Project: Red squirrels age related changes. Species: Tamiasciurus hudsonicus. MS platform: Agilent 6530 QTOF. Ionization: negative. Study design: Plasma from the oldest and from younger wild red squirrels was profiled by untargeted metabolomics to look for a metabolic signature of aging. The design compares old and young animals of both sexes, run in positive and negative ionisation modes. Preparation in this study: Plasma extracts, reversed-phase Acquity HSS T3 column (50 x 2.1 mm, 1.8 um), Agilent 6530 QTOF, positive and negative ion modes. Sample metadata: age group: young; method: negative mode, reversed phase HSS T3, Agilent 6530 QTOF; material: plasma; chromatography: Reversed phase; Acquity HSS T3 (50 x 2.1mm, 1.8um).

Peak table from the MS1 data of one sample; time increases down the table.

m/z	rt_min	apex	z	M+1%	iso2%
207.836	23.93	2.5e3	-	-	-
242.944	23.93	2.2e3	-	-	-
215.032	23.93	2.1e3	-	-	-
172.868	23.93	2.1e3	-	-	-
201.889	23.93	2.0e3	-	-	-
226.978	23.93	1.7e3	-	-	-
602.447	23.93	1.5e3	1	53	-
126.880	23.93	1.5e3	-	-	-
173.926	23.94	6.9e3	-	-	-
129.936	23.94	5.6e3	-	-	-
174.956	23.94	5.1e3	-	-	-
170.870	23.94	3.5e3	-	-	-
205.840	23.94	2.6e3	-	-	-
164.836	23.94	1.9e3	-	-	-
565.370	23.95	6.5e3	1	37	39
842.519	23.95	5.3e3	1	43	-
160.841	23.95	5.1e3	-	-	-
764.506	23.95	4.3e3	1	44	50
910.505	23.95	2.3e3	1	64	-
832.496	23.95	1.6e3	-	-	-
203.885	23.95	1.4e3	-	-	-
285.940	23.95	1.2e3	-	-	-
544.451	23.95	1.2e3	-	-	-
978.494	23.95	1.2e3	1	60	-
786.563	23.96	1.5e3	1	45	-
487.305	23.98	1.2e3	-	-	-
812.544	23.98	2.6e3	1	57	-
848.544	23.99	3.4e3	1	60	26
759.567	23.99	2.3e3	1	66	-
138.895	24.00	2.5e3	-	-	-
352.918	24.01	2.2e3	1	39	-
148.930	24.01	2.0e3	-	-	-
428.187	24.01	1.6e3	1	36	-
362.946	24.02	5.8e3	1	33	17
481.331	24.02	2.1e3	1	51	45
184.897	24.02	1.5e3	-	-	-
283.264	24.02	1.4e3	-	-	-
892.531	24.03	4.7e3	1	54	21
192.928	24.03	4.1e3	-	-	-
814.519	24.03	4.0e3	-	-	-
348.945	24.03	3.2e3	1	33	-
207.923	24.03	3.1e3	-	-	-
960.519	24.03	1.8e3	1	57	-
882.506	24.03	1.6e3	-	-	-
221.903	24.03	1.5e3	-	-	-
338.906	24.03	1.4e3	-	-	-
173.959	24.03	6.0e3	-	-	-
231.931	24.03	4.7e3	-	-	-
203.972	24.03	3.2e3	1	21	-
215.957	24.03	1.4e3	-	-	-
255.234	24.03	1.2e3	-	-	-
954.520	24.03	1.2e3	1	62	38
936.519	24.04	2.7e3	1	49	-
898.561	24.04	2.6e3	1	59	-
171.947	24.04	1.6e3	-	-	-
868.534	24.05	7.0e3	1	55	18
790.519	24.05	5.8e3	1	49	43
858.515	24.05	2.6e3	1	47	-
735.564	24.05	1.6e3	-	-	-
873.513	24.06	1.9e3	-	-	-
883.541	24.07	5.8e3	-	-	-
507.274	24.07	3.3e3	1	26	-
888.563	24.07	2.1e3	-	-	-
836.543	24.08	2.5e3	1	50	-
580.495	24.08	1.7e3	-	-	-
459.346	24.08	1.3e3	-	-	-
820.569	24.08	3.1e3	1	71	27
687.545	24.08	2.6e3	1	42	14
720.519	24.10	5.7e3	1	46	-
653.584	24.11	3.2e3	1	49	-
895.502	24.11	1.3e3	-	-	-
884.541	24.12	3.0e3	-	-	-
877.528	24.12	2.8e3	1	49	-
786.511	24.12	2.1e3	1	45	-
863.554	24.12	1.5e3	-	-	-
945.511	24.12	1.3e3	1	61	-
792.531	24.12	1.2e3	-	-	-
805.528	24.13	4.0e3	-	-	-
782.688	24.13	3.2e3	1	66	22
807.528	24.13	2.1e3	1	50	-
942.540	24.13	1.8e3	1	61	-
602.449	24.13	1.5e3	-	-	-
643.556	24.13	1.5e3	-	-	-
864.539	24.13	1.4e3	1	54	61
746.578	24.13	2.4e3	-	-	-
590.493	24.14	5.4e3	1	49	37
880.533	24.14	2.7e3	1	52	-
936.512	24.14	1.5e3	1	46	35
136.894	24.14	1.3e3	-	-	-
986.535	24.15	3.5e3	1	55	-
362.946	24.15	2.6e3	-	-	-
908.521	24.15	2.4e3	1	55	-
119.908	24.15	1.5e3	-	-	-
980.517	24.16	1.6e3	-	-	-
751.532	24.16	1.3e3	-	-	-
778.518	24.17	3.7e3	1	46	46
856.533	24.17	3.5e3	-	-	-
595.378	24.17	2.6e3	1	31	45
598.505	24.18	2.2e3	1	46	-
102.943	24.18	1.3e3	-	-	-
391.289	24.18	1.5e3	-	-	-
568.496	24.19	4.3e3	1	41	-
700.493	24.19	2.2e3	1	43	-
339.327	24.20	6.6e3	1	21	-
407.314	24.20	2.2e3	-	-	-
766.541	24.20	2.0e3	-	-	-
468.255	24.20	1.6e3	-	-	-
148.930	24.20	1.3e3	-	-	-
982.749	24.21	6.0e3	1	65	-
712.495	24.22	1.6e3	-	-	-
685.528	24.22	1.5e3	-	-	-
147.927	24.23	1.7e3	-	-	-
806.499	24.23	2.0e3	1	53	-
722.667	24.24	3.4e3	1	56	19
884.521	24.25	3.6e3	-	-	-
956.519	24.25	2.1e3	1	52	-
841.562	24.25	1.9e3	1	67	-
962.535	24.26	5.5e3	1	48	20
868.566	24.26	1.8e3	1	66	-
974.494	24.26	1.3e3	-	-	-
219.953	24.26	1.2e3	-	-	-
144.923	24.27	7.0e3	-	-	-
363.948	24.27	1.5e3	-	-	-
365.343	24.28	5.8e3	1	30	-
362.946	24.28	3.6e3	-	-	-
163.898	24.28	3.3e3	-	-	-
119.908	24.28	2.8e3	-	-	-
952.508	24.28	1.6e3	-	-	-
538.298	24.28	3.4e3	1	38	-
838.561	24.28	3.0e3	1	46	-
912.514	24.28	2.5e3	1	51	24
348.945	24.28	2.1e3	-	-	-
712.637	24.28	2.0e3	1	53	49
698.911	24.28	1.6e3	-	-	-
844.534	24.29	5.1e3	1	52	-
766.524	24.29	4.5e3	1	44	42
164.926	24.29	1.6e3	-	-	-
817.560	24.30	7.3e3	-	-	-
203.972	24.30	2.5e3	1	23	-
882.547	24.30	2.2e3	1	54	-
134.890	24.30	1.8e3	-	-	-
207.924	24.30	1.6e3	-	-	-
804.540	24.30	1.6e3	1	53	57
953.529	24.30	1.5e3	-	-	-
136.894	24.30	1.4e3	-	-	-
145.927	24.30	1.2e3	-	-	-
165.896	24.30	1.2e3	-	-	-
173.957	24.31	6.2e3	-	-	-
739.551	24.31	5.2e3	1	56	54
159.947	24.31	2.0e3	-	-	-
807.541	24.31	1.7e3	1	51	-
835.535	24.31	1.4e3	-	-	-
102.948	24.33	1.3e3	-	-	-
976.507	24.33	1.2e3	1	50	-
171.946	24.33	1.6e3	-	-	-
986.536	24.34	3.6e3	1	65	26
908.521	24.34	2.8e3	1	64	57
980.513	24.34	1.8e3	1	59	27
936.507	24.34	1.4e3	-	-	-
751.560	24.35	2.6e3	-	-	-
962.535	24.37	2.6e3	1	61	-
884.523	24.38	2.0e3	-	-	-
704.524	24.38	1.8e3	1	72	-
956.517	24.38	1.5e3	1	59	-
194.924	24.38	1.2e3	-	-	-
770.515	24.38	4.5e3	1	69	-
477.305	24.38	3.1e3	1	42	18
720.500	24.38	1.2e3	1	50	-
102.937	24.39	1.4e3	-	-	-
708.498	24.42	5.8e3	1	37	-
148.928	24.43	1.2e3	-	-	-
749.529	24.43	1.3e3	-	-	-
734.515	24.44	2.9e3	1	56	18
684.499	24.47	1.7e3	1	44	-
876.576	24.48	3.5e3	1	56	-
305.181	24.48	1.3e3	-	-	-
772.588	24.48	2.9e3	-	-	-
696.497	24.48	1.5e3	1	53	-
744.553	24.48	1.2e3	-	-	-
572.482	24.49	5.5e3	1	34	41
888.546	24.49	2.4e3	-	-	-
752.527	24.49	1.9e3	1	51	-
782.498	24.49	1.8e3	1	49	-
773.573	24.49	1.6e3	-	-	-
863.547	24.49	1.2e3	-	-	-
173.927	24.51	7.3e3	-	-	-
706.541	24.51	2.0e3	1	43	-
860.522	24.51	1.4e3	-	-	-
836.578	24.51	1.3e3	1	66	-
102.936	24.51	1.3e3	-	-	-
147.927	24.51	1.1e3	-	-	-
129.936	24.52	6.0e3	-	-	-
938.530	24.52	1.8e3	1	63	-
159.947	24.52	1.3e3	-	-	-
710.514	24.53	3.3e3	1	46	13
920.562	24.53	7.3e3	1	49	-
353.342	24.53	1.7e3	1	29	-
749.533	24.55	1.7e3	-	-	-
776.533	24.56	2.3e3	1	54	30
834.623	24.56	1.8e3	1	47	-
